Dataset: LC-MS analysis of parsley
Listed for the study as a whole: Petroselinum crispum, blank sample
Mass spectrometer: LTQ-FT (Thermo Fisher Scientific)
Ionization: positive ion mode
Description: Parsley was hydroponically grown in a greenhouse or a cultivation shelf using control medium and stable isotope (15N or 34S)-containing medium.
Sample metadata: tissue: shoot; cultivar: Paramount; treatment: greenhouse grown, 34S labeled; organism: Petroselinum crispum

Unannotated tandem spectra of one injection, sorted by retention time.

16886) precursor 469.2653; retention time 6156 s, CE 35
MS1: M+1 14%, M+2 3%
422.3046 [1000]
405.2459 [804]
329.2780 [538]
312.6740 [731]
234.0663 [670]

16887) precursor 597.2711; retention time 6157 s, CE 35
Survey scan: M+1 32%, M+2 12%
581.5057 [1000]
535.4536 [581]
512.9837 [454]
505.7598 [776]
431.1457 [557]
391.4185 [420]
303.2394 [678]
255.0810 [422]
247.1748 [743]
196.9765 [389]

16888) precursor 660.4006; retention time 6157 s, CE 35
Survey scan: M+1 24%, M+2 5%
642.6510 [1000]
641.7648 [806]
625.1586 [165]
624.2958 [507]
616.2226 [765]
602.6421 [193]
601.9163 [221]
526.6196 [246]
494.7549 [178]
470.5334 [149]
468.8574 [280]
448.7949 [177]
385.4039 [204]
367.4303 [306]
309.3287 [187]
251.0378 [244]
248.9928 [160]
235.2440 [188]

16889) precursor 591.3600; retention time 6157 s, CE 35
470.0704 [73]
469.4416 [70]
307.6822 [78]
294.8997 [80]
278.8679 [132]
264.0927 [343]
263.1263 [594]
252.1243 [832]
251.0531 [995]
235.1311 [81]
222.0640 [130]
221.1181 [100]
220.0013 [292]
218.9608 [351]
208.0796 [595]
206.9901 [1000]
192.0602 [105]
191.0743 [456]

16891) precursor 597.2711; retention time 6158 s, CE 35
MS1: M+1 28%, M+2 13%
581.5495 [1000]
525.1341 [251]
507.2164 [395]
506.5546 [422]
481.3296 [189]
443.4444 [248]
417.2899 [803]
401.3381 [727]
389.4213 [211]
378.8847 [476]
228.9041 [293]

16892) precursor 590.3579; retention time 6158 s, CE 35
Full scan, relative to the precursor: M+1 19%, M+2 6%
306.9918 [71]
294.9051 [78]
279.1860 [110]
264.0481 [424]
263.0250 [295]
252.0885 [672]
251.0524 [1000]
234.9903 [97]
222.0166 [177]
221.0931 [89]
219.9801 [201]
218.9552 [330]
208.0468 [468]
206.9931 [816]
191.9721 [115]
191.0139 [351]
177.0907 [88]
175.9868 [92]

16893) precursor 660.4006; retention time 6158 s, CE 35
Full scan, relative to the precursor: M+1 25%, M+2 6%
642.5843 [621]
641.7036 [1000]
628.3381 [94]
623.7092 [286]
616.4463 [209]
613.8093 [171]
601.5543 [200]
498.5636 [127]
478.9962 [175]
468.6904 [449]
460.1444 [144]
452.4328 [90]
435.4860 [142]
337.0800 [101]
263.2274 [217]
225.2500 [127]
211.1357 [98]
206.8921 [171]

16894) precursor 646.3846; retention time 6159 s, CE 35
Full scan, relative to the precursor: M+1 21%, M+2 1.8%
628.6659 [461]
627.8832 [1000]
609.3816 [686]
599.9935 [218]
587.6402 [910]
585.9178 [201]
584.6584 [285]
583.2379 [168]
570.1450 [761]
558.3830 [279]
554.1758 [417]
545.7264 [251]
531.1363 [251]
464.2059 [151]
438.3128 [285]
308.1958 [446]
293.1323 [416]
260.9096 [268]

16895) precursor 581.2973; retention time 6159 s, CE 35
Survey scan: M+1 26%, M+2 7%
565.3502 [829]
554.7188 [200]
550.8870 [346]
525.2444 [232]
506.4117 [214]
497.5047 [278]
463.3918 [234]
459.2035 [218]
419.0982 [495]
320.3108 [1000]
319.2570 [722]
275.1965 [835]
268.0155 [195]
267.0850 [227]
252.9351 [219]
232.1607 [226]
210.0794 [206]
196.9393 [224]

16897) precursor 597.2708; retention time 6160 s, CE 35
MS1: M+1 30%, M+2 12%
581.2619 [627]
567.3838 [607]
549.6053 [301]
541.8276 [301]
446.8173 [246]
425.0021 [381]
319.1732 [1000]
303.3441 [328]
211.1840 [354]
177.0386 [327]

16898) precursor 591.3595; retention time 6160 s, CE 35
532.3588 [93]
307.3073 [115]
296.0322 [118]
295.0090 [125]
279.0615 [106]
264.0240 [456]
262.9943 [435]
252.0806 [734]
251.0215 [721]
236.0773 [107]
222.0429 [131]
221.1729 [142]
220.0818 [251]
219.0797 [347]
208.0432 [413]
206.9545 [1000]
191.9396 [185]
190.9587 [339]

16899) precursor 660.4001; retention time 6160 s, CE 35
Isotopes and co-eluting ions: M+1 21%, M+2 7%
642.4586 [574]
641.5935 [1000]
623.6085 [229]
616.3088 [471]
615.2137 [221]
602.5576 [359]
601.6426 [898]
600.2549 [577]
498.5573 [329]
468.5351 [373]
448.7087 [323]
405.4220 [220]
401.3110 [393]
387.2822 [298]
328.1539 [431]
278.8864 [221]
235.2885 [514]
230.8866 [252]

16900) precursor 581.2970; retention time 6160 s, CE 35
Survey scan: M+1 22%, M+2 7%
565.5893 [315]
564.6800 [151]
551.2607 [361]
550.6458 [210]
525.3909 [190]
524.4181 [152]
523.7941 [295]
481.3341 [143]
480.3521 [240]
437.3248 [201]
320.3260 [304]
319.1736 [1000]
318.0614 [139]
298.2929 [161]
274.9241 [410]
259.1775 [153]
255.0643 [151]
209.2146 [174]

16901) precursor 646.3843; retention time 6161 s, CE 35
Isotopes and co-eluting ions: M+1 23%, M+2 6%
628.6552 [404]
627.6991 [325]
619.2786 [92]
614.0612 [332]
612.9307 [64]
610.6022 [68]
609.7878 [71]
589.2633 [120]
587.7430 [153]
571.1406 [88]
570.3843 [1000]
569.4525 [115]
562.4437 [194]
558.5755 [65]
551.7972 [100]
434.1464 [81]
309.1241 [68]
194.0222 [68]

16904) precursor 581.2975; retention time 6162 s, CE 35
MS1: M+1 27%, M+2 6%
565.4229 [216]
564.4282 [251]
552.3544 [116]
551.1807 [100]
524.5291 [249]
515.4330 [106]
418.8777 [159]
415.2621 [98]
409.3622 [101]
391.4388 [120]
385.0600 [106]
361.3320 [97]
321.3005 [184]
320.0396 [147]
318.9994 [1000]
311.3180 [100]
297.1418 [119]
254.9893 [100]

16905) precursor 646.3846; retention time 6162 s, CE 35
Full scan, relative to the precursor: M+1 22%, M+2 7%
628.4531 [269]
627.5182 [150]
613.9866 [98]
610.6343 [104]
588.5875 [103]
587.5399 [66]
579.7047 [78]
570.2100 [1000]
569.1873 [262]
557.4007 [107]
544.4460 [93]
495.3379 [110]
487.3353 [66]
482.3256 [183]
428.5040 [74]
370.9214 [79]
338.1527 [74]
250.9997 [66]

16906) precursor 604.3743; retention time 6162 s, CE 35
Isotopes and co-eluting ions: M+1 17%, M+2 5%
587.3939 [382]
574.2823 [307]
547.4827 [409]
546.5208 [171]
545.6884 [179]
544.9480 [263]
533.3885 [308]
469.8837 [215]
279.2100 [199]
276.9469 [173]
263.9607 [203]
263.0041 [604]
252.1060 [895]
251.0172 [974]
219.0370 [330]
208.1135 [539]
207.0647 [1000]
190.9829 [214]

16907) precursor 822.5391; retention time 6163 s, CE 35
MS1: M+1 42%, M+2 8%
804.7933 [724]
803.6160 [535]
794.3656 [315]
764.3259 [297]
762.5266 [424]
755.2481 [333]
722.3765 [226]
714.8834 [400]
699.7634 [218]
689.4935 [509]
635.3774 [238]
626.5116 [248]
625.4612 [1000]
607.2706 [492]
590.4545 [346]
565.2922 [238]
540.7947 [298]
523.1038 [311]

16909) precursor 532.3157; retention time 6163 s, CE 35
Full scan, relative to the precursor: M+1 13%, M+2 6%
513.4695 [22]
424.8622 [306]
424.1290 [55]
350.8970 [87]
338.7021 [21]
306.9946 [38]
294.8589 [249]
263.1064 [213]
251.0687 [392]
234.9398 [46]
221.0313 [24]
219.0691 [32]
207.0821 [1000]
190.9454 [81]
163.0601 [384]
159.0037 [31]

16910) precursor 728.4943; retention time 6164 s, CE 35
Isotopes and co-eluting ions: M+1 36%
693.3066 [138]
675.4575 [366]
674.7826 [21]
657.4431 [22]
531.3730 [1000]
513.3739 [46]
337.2833 [49]

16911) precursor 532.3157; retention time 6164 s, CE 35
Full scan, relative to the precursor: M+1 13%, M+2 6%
425.8093 [357]
424.7473 [154]
383.7584 [77]
351.9247 [129]
350.7738 [50]
295.7885 [160]
294.7966 [208]
263.9896 [157]
263.0203 [111]
252.1130 [289]
251.0175 [293]
234.8035 [46]
208.1105 [638]
207.0436 [1000]
191.0177 [49]
163.9855 [140]
163.0325 [246]
159.0237 [33]

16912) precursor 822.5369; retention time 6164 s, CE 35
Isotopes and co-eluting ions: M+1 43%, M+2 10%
804.9150 [262]
803.7162 [228]
795.5569 [211]
773.5172 [324]
763.6677 [498]
762.5248 [215]
755.7983 [287]
754.8759 [341]
748.6245 [388]
740.9943 [337]
734.1886 [229]
730.8445 [186]
679.6645 [188]
625.4686 [1000]
585.6829 [454]
533.9182 [309]
478.5142 [229]
365.3527 [160]

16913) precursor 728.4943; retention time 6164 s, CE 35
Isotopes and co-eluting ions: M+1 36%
711.6127 [1000]
710.9605 [183]
683.4677 [165]
676.4675 [295]
670.6219 [164]
669.7433 [299]
668.9377 [158]
565.7762 [259]
545.2068 [229]
533.4479 [158]
532.3450 [562]
531.4306 [423]
519.4294 [239]
515.3066 [197]
473.2635 [155]
451.3433 [528]
405.4745 [234]
351.2478 [145]

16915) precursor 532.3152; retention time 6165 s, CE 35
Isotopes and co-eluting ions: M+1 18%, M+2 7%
424.9130 [305]
424.1302 [49]
382.9471 [54]
350.8627 [102]
306.8350 [24]
295.0782 [141]
263.0271 [211]
251.1136 [349]
234.9303 [54]
219.1000 [36]
207.0310 [1000]
191.0519 [50]
163.0380 [375]
159.0674 [21]

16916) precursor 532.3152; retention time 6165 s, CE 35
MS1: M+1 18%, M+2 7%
425.9709 [76]
424.9313 [299]
424.2148 [44]
383.0056 [42]
350.9009 [68]
295.9062 [40]
294.9442 [206]
264.1044 [70]
263.0460 [185]
252.0559 [87]
251.0003 [301]
234.8418 [49]
208.0504 [206]
207.0125 [1000]
190.9453 [58]
164.0518 [44]
163.0273 [292]
159.0788 [26]

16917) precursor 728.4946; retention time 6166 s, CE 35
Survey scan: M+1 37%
710.5262 [28]
709.8056 [31]
693.2840 [101]
675.2563 [384]
657.2077 [39]
549.1829 [34]
531.3583 [1000]
513.5187 [73]
337.2625 [26]

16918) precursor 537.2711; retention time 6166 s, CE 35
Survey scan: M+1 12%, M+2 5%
519.5880 [375]
518.6801 [167]
491.5516 [239]
487.2763 [152]
429.0632 [349]
428.2485 [387]
427.1243 [554]
375.4149 [275]
298.9484 [346]
297.3349 [204]
275.1039 [564]
211.0497 [425]
210.0304 [783]
209.1497 [1000]
207.9655 [265]
166.0351 [177]
164.9225 [159]
164.1014 [174]

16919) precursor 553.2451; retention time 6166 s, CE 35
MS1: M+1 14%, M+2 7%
535.6758 [98]
534.9409 [100]
516.8456 [51]
507.7922 [51]
497.2647 [74]
496.3939 [166]
495.6037 [82]
479.4933 [107]
393.2984 [81]
379.0413 [139]
319.3911 [207]
318.7675 [94]
308.9424 [72]
307.3282 [64]
277.3111 [1000]
263.0074 [57]
235.2584 [124]
161.0801 [153]

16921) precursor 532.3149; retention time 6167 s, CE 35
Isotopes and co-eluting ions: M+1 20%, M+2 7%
424.9119 [247]
424.2641 [65]
382.9570 [51]
350.9913 [58]
338.9474 [22]
334.9955 [27]
306.9697 [22]
295.0090 [165]
294.3601 [26]
263.0706 [212]
250.9724 [342]
235.0799 [41]
219.0355 [22]
206.9929 [1000]
190.9468 [56]
176.9946 [25]
163.0557 [367]

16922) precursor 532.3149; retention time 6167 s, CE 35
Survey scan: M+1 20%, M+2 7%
425.9985 [169]
424.8391 [317]
382.8359 [45]
352.0213 [33]
350.9758 [59]
296.0104 [87]
294.8342 [211]
263.9808 [91]
263.0001 [164]
252.0496 [146]
251.0034 [302]
234.9660 [52]
219.0755 [35]
208.0826 [348]
207.0245 [1000]
190.9281 [45]
164.0351 [55]
162.9826 [314]

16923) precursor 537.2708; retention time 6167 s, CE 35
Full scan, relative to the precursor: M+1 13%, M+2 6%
491.1979 [215]
477.4977 [443]
432.9852 [255]
428.9625 [729]
427.7409 [511]
426.6918 [415]
371.3497 [247]
342.1642 [428]
297.8705 [557]
276.1402 [224]
265.1227 [317]
252.9807 [463]
235.7293 [328]
210.9128 [648]
210.0197 [1000]
209.1614 [786]
165.9958 [411]
165.0642 [473]

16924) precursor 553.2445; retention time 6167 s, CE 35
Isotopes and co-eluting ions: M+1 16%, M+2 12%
535.2597 [144]
517.6323 [61]
516.2694 [72]
471.3107 [85]
467.2439 [105]
465.2190 [112]
435.8672 [61]
428.9026 [53]
372.1478 [77]
368.1425 [92]
367.3231 [73]
319.1591 [220]
316.0927 [56]
309.3282 [116]
277.3013 [1000]
235.2494 [65]
203.0906 [57]
157.0991 [105]

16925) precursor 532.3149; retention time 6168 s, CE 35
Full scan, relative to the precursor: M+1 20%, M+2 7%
426.9421 [343]
425.9083 [207]
424.8980 [178]
296.9037 [198]
295.9268 [163]
294.8389 [177]
265.1002 [201]
264.1310 [131]
263.0273 [132]
253.1147 [261]
252.0942 [261]
251.0329 [288]
208.9854 [762]
208.1445 [612]
207.0011 [1000]
164.9777 [143]
163.9714 [152]
162.9717 [234]

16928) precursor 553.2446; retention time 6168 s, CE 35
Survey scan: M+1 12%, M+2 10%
535.4356 [175]
496.3666 [298]
491.4097 [161]
420.3719 [88]
319.1465 [243]
301.0244 [234]
295.3230 [81]
277.3008 [1000]
219.9293 [66]
202.8951 [81]
161.1962 [96]
159.0035 [96]

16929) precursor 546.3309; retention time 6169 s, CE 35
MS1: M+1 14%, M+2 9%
424.8637 [85]
350.9066 [34]
334.8763 [22]
307.0787 [30]
294.7768 [85]
263.0392 [237]
251.0146 [350]
234.9338 [28]
221.1441 [56]
218.9602 [63]
207.0610 [1000]
190.8830 [54]
176.9310 [34]
174.9629 [28]
162.9830 [373]
159.0585 [31]

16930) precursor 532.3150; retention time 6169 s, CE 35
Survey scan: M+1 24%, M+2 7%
427.0830 [139]
425.9492 [387]
424.8574 [194]
296.9507 [78]
295.8806 [172]
294.8409 [192]
265.0403 [107]
263.9860 [149]
263.0807 [142]
253.0227 [173]
252.0276 [248]
250.9922 [294]
209.0673 [444]
207.9810 [604]
207.0001 [1000]
165.0611 [72]
164.0735 [162]
163.0270 [257]

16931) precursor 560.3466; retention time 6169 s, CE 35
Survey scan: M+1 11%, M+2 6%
542.4344 [29]
541.5460 [32]
511.1584 [26]
471.8312 [25]
453.2650 [22]
424.6853 [120]
397.1924 [36]
350.6765 [102]
334.8773 [25]
306.9113 [24]
294.9142 [106]
263.1493 [263]
251.0696 [334]
221.1731 [22]
207.0408 [1000]
190.9996 [71]
181.1122 [41]
163.0781 [338]

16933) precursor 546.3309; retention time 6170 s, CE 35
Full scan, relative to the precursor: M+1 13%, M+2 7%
424.8024 [76]
350.7924 [30]
306.9949 [24]
296.3263 [48]
294.9941 [83]
263.0585 [259]
251.0647 [346]
221.1477 [56]
219.0645 [58]
206.9308 [1000]
190.9201 [74]
177.0431 [32]
162.9651 [372]
159.0789 [25]

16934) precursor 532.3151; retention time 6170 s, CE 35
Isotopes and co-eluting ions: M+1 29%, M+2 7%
426.8997 [181]
425.9215 [383]
424.9829 [130]
296.9265 [92]
295.9883 [185]
294.9815 [155]
265.0049 [138]
264.0572 [149]
263.0119 [174]
253.0917 [233]
252.0150 [213]
251.0532 [343]
209.0834 [514]
208.0937 [676]
206.9861 [1000]
191.0222 [85]
164.0325 [168]
163.0149 [276]

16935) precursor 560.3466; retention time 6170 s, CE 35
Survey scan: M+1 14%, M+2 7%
425.3533 [36]
424.6578 [49]
351.0186 [22]
306.9299 [43]
294.7131 [81]
263.0267 [225]
251.0544 [434]
233.9348 [23]
218.9484 [91]
207.0302 [1000]
177.0480 [31]
163.0501 [188]

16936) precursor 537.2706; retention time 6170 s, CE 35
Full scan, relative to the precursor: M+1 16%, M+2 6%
275.2022 [1000]

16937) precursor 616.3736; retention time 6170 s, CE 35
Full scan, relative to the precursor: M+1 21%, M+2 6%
598.5746 [1000]
597.5454 [555]
580.5796 [394]
572.2608 [121]
540.3904 [98]
524.2413 [217]
484.2527 [141]
477.3783 [120]
474.4456 [114]
464.1929 [212]
442.4022 [91]
429.2385 [114]
428.4584 [104]
347.3226 [94]
335.0659 [102]
264.9465 [180]
221.2332 [135]
203.1649 [166]

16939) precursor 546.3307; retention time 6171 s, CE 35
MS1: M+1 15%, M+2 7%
424.9506 [59]
350.8255 [39]
307.0857 [27]
295.0275 [85]
263.0052 [280]
250.9856 [356]
234.9721 [35]
221.0813 [47]
218.9285 [58]
207.0762 [1000]
190.9348 [58]
177.0408 [45]
163.0266 [355]
159.1640 [35]

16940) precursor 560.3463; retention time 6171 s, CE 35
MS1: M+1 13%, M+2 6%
541.4006 [33]
500.5799 [36]
475.4351 [21]
424.8177 [68]
350.8488 [40]
310.3850 [24]
262.9627 [273]
251.1623 [304]
206.9345 [1000]
191.0532 [40]
177.0975 [36]
162.9766 [201]
159.0277 [35]

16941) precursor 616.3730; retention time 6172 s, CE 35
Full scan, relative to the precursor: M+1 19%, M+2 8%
598.3933 [721]
597.4909 [1000]
583.1234 [197]
572.2997 [657]
570.1392 [162]
558.0970 [238]
524.4542 [443]
523.2504 [235]
505.6551 [307]
486.3991 [174]
425.1623 [184]
406.4372 [206]
394.3244 [226]
372.3018 [170]
363.4141 [268]
309.0095 [189]
297.2628 [236]
262.9400 [332]

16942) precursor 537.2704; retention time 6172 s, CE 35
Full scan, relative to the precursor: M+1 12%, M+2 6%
275.3127 [1000]

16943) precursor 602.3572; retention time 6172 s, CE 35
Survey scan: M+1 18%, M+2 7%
584.5207 [1000]
571.2910 [295]
567.1425 [200]
547.2088 [338]
531.6916 [257]
503.5976 [229]
447.4135 [504]
408.4161 [590]
395.3311 [314]
388.9972 [214]
382.7966 [199]
350.7037 [385]
338.9684 [437]
335.0978 [547]
294.7444 [578]
265.1881 [314]
251.2592 [411]
206.9559 [483]

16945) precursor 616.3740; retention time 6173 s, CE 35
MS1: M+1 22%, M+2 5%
598.4211 [1000]
597.4716 [609]
580.7528 [99]
572.2980 [128]
523.4364 [406]
505.2009 [126]
479.4280 [90]
462.3402 [96]
431.3605 [108]
430.3755 [182]
424.0139 [131]
401.3768 [112]
377.3939 [141]
373.4419 [144]
287.2026 [125]
262.9382 [124]
221.2400 [192]
207.2604 [96]

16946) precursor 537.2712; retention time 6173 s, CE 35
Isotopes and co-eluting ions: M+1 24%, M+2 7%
274.9846 [1000]

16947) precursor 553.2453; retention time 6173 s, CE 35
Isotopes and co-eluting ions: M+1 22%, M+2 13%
538.3207 [900]
535.5543 [903]
523.0017 [301]
509.3397 [657]
493.1024 [465]
436.0803 [1000]
419.3499 [219]
274.9249 [709]
268.0571 [528]
161.0898 [438]

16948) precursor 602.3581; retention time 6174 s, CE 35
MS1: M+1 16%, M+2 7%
584.2776 [771]
558.4140 [225]
557.6242 [159]
552.9634 [198]
503.5694 [304]
462.7047 [379]
447.2492 [343]
435.3342 [340]
433.4586 [272]
424.2489 [149]
407.9900 [212]
386.1354 [329]
296.2115 [382]
294.7901 [439]
263.2499 [417]
259.2630 [181]
231.0624 [138]
207.0933 [1000]

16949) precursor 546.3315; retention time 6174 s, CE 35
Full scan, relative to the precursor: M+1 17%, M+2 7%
424.9766 [69]
424.2735 [22]
350.8184 [31]
307.0406 [22]
296.2515 [29]
295.0391 [50]
264.0307 [24]
262.9958 [245]
252.0662 [56]
251.0066 [356]
220.9351 [48]
219.0110 [50]
208.0231 [127]
207.0086 [1000]
191.0435 [55]
176.9770 [32]
164.1018 [47]
162.9706 [272]

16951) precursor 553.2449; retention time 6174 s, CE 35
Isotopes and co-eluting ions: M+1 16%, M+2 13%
494.2426 [1000]
491.7741 [358]
479.2200 [638]
465.5544 [357]
408.1518 [487]
283.1971 [487]
255.1158 [324]
249.2603 [423]

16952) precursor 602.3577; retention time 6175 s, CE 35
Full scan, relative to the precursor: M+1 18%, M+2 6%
584.7052 [1000]
584.0825 [209]
583.4349 [358]
566.0958 [281]
526.6906 [242]
503.6151 [229]
452.1523 [458]
431.3023 [512]
425.0082 [302]
391.4005 [278]
301.3634 [356]
297.9680 [302]
295.2273 [343]
293.0548 [416]
282.1942 [232]
262.9714 [196]
252.1633 [246]
207.0802 [490]

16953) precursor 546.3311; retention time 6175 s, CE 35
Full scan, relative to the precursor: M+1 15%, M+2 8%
424.8480 [98]
350.9290 [38]
296.1783 [44]
294.7797 [112]
264.0464 [33]
263.0037 [233]
252.0589 [41]
251.0254 [333]
234.7742 [32]
221.1531 [39]
218.9774 [45]
208.1037 [114]
206.9861 [1000]
190.9218 [63]
177.0806 [38]
164.0021 [43]
162.9453 [307]
159.0420 [30]

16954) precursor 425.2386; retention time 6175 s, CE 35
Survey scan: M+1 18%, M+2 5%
407.2096 [825]
399.0824 [1000]
398.2683 [818]
397.2267 [228]
392.2721 [482]
365.1442 [285]
364.2406 [313]
326.2916 [561]
306.9436 [428]
269.2030 [619]
267.2921 [257]
242.1574 [457]
240.9898 [371]

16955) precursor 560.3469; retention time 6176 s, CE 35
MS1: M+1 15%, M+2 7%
424.8896 [87]
383.1677 [22]
351.1551 [31]
306.9333 [20]
294.8087 [164]
264.1653 [38]
263.0529 [263]
252.0348 [59]
251.0116 [388]
234.9634 [34]
221.1545 [25]
218.9534 [39]
208.0044 [85]
206.9829 [1000]
191.0707 [49]
164.0232 [22]
162.9898 [231]

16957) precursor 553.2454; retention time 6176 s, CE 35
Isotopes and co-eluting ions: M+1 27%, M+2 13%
536.5594 [1000]
535.1495 [475]
509.3856 [772]
507.2350 [239]
474.9658 [349]
465.4691 [950]
420.2746 [709]
400.8828 [325]
352.1891 [852]
341.3231 [473]
339.1068 [348]
324.9818 [443]
319.2005 [913]
263.0436 [267]
243.1761 [585]
181.2209 [447]

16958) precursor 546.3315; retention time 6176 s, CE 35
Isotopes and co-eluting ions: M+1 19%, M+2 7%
424.9100 [86]
350.7786 [42]
306.9855 [21]
294.7886 [98]
264.0398 [27]
262.9937 [230]
252.1395 [38]
251.0669 [309]
234.9879 [20]
221.0674 [45]
219.0178 [46]
207.9641 [108]
206.9663 [1000]
191.0493 [52]
177.0046 [26]
163.9913 [27]
163.0304 [291]
158.9627 [30]

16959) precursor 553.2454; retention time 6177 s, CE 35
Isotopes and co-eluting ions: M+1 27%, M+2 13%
537.0540 [1000]
519.2420 [220]
495.4613 [250]
487.6901 [120]
463.9715 [308]
461.4421 [123]
421.3741 [130]
413.2391 [172]
393.0405 [139]
353.0048 [186]
341.9297 [171]
321.3216 [439]
309.2585 [106]
303.3561 [311]
289.3584 [286]
287.1370 [195]
281.9241 [113]
247.2966 [128]

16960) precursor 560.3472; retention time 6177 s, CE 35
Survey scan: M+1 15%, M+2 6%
517.4800 [27]
424.8501 [137]
423.7137 [25]
382.8270 [29]
350.7776 [61]
307.9552 [40]
294.9650 [131]
264.0284 [109]
263.0359 [223]
251.9539 [45]
251.0375 [429]
234.8974 [61]
219.0180 [28]
208.0708 [207]
206.9567 [1000]
190.8651 [54]
164.1507 [58]
163.0843 [183]

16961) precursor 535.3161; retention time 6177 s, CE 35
427.9607 [221]
426.9756 [349]
425.9385 [203]
296.9455 [233]
296.1328 [153]
266.1689 [145]
265.0225 [180]
263.0105 [141]
254.0784 [154]
253.0872 [322]
252.0791 [240]
251.0117 [183]
210.1049 [394]
208.9577 [1000]
208.0580 [602]
207.0458 [773]
165.0527 [172]
162.9788 [179]

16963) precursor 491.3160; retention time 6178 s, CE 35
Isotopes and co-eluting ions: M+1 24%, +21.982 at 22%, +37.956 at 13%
472.9300 [1000]
447.6618 [106]
433.6923 [151]
432.2773 [620]
431.0890 [104]
419.3871 [132]
416.4325 [217]
408.1976 [106]
389.4804 [271]
351.1562 [126]
343.2880 [177]
311.2538 [94]
294.1971 [133]
267.0995 [180]
227.1713 [113]
206.1564 [204]
197.1949 [120]
163.1597 [113]

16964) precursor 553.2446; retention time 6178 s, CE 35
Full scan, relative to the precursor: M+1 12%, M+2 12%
537.2482 [1000]
523.3079 [244]
510.7881 [84]
495.1265 [63]
491.0945 [119]
487.2695 [93]
477.0156 [62]
419.2526 [134]
402.6935 [230]
378.1801 [107]
376.7230 [94]
363.1088 [82]
323.2725 [162]
312.2609 [65]
277.1223 [201]
254.2323 [116]
243.1493 [173]
203.0366 [90]

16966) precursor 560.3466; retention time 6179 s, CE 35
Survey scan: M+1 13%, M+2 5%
542.5939 [41]
503.3362 [64]
501.5922 [52]
425.0789 [54]
424.4050 [44]
351.0110 [58]
296.1409 [57]
295.1638 [58]
263.9916 [120]
262.9750 [186]
252.0826 [76]
250.9900 [271]
234.9751 [42]
207.9505 [213]
207.0252 [1000]
191.0756 [75]
164.0084 [52]
162.9533 [244]

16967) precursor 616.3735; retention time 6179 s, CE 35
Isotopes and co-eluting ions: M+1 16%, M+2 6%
599.5313 [1000]
571.2475 [104]
559.5310 [423]
557.4017 [231]
555.4461 [150]
529.3488 [253]
525.5639 [118]
503.5803 [146]
461.5187 [128]
454.5341 [85]
415.0018 [130]
411.3094 [88]
351.1906 [154]
309.2087 [286]
299.2929 [163]
283.1964 [93]
281.1887 [193]
269.1973 [115]

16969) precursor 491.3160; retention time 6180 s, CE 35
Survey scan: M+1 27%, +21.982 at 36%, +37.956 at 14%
473.4315 [1000]
472.4710 [233]
445.3248 [114]
433.2484 [297]
432.4084 [198]
431.4022 [179]
418.3419 [111]
375.3477 [138]
355.3031 [102]
347.3478 [219]
319.1782 [134]
307.1766 [142]
296.3416 [935]
293.2487 [107]
269.2059 [117]
255.2243 [254]
243.1645 [182]
242.2759 [185]

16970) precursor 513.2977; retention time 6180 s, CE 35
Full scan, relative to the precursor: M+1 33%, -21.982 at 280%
379.1886 [1000]

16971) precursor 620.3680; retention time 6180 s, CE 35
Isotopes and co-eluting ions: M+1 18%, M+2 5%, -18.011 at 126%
602.5558 [31]
601.4932 [53]
341.1463 [85]
323.0516 [93]
309.0570 [93]
307.0615 [38]
294.8188 [86]
278.8962 [90]
264.9897 [99]
262.9809 [232]
251.0403 [351]
236.9588 [33]
235.0524 [165]
221.0729 [1000]
219.0162 [177]
207.0456 [255]
191.0255 [175]
189.1667 [25]

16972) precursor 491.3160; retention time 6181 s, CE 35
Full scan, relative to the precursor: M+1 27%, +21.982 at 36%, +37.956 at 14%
474.3752 [294]
473.3258 [80]
456.8382 [63]
450.0009 [50]
437.2087 [56]
432.2437 [52]
410.4028 [41]
396.2597 [65]
381.7117 [49]
378.2509 [48]
370.3651 [58]
351.8338 [45]
296.3248 [1000]
268.2992 [126]
240.2070 [136]
213.1713 [45]
201.0924 [47]
190.1952 [50]

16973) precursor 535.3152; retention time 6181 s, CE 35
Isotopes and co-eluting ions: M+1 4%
428.0360 [214]
426.9945 [350]
425.9856 [241]
296.9510 [232]
296.1166 [160]
295.0834 [117]
265.0660 [195]
254.0786 [224]
253.0099 [298]
252.0811 [188]
250.9818 [201]
210.0737 [357]
208.9651 [1000]
207.9958 [479]
206.9831 [753]
164.9566 [191]
164.0439 [168]
163.0690 [185]

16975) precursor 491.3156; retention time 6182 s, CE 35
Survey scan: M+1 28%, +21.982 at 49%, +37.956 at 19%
473.4592 [1000]
472.8413 [387]
455.3414 [127]
444.9864 [197]
433.3647 [313]
429.1985 [132]
409.3512 [216]
403.2550 [208]
391.3033 [145]
389.3074 [190]
384.1108 [159]
382.6893 [126]
353.3692 [131]
296.3705 [218]
269.2856 [410]
254.0518 [158]
253.1485 [273]
251.2675 [327]

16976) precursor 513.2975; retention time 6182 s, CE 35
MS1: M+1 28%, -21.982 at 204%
379.2356 [1000]

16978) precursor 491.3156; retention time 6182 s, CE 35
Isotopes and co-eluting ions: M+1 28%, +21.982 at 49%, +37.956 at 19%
474.4627 [1000]
473.7769 [590]
456.2346 [119]
434.4487 [142]
410.2237 [151]
392.4001 [532]
384.7652 [180]
383.7804 [175]
378.2454 [122]
374.3064 [285]
356.7643 [130]
340.8809 [166]
268.1961 [150]
267.3138 [114]
255.1974 [323]
253.8720 [120]
252.9615 [463]
149.1555 [123]
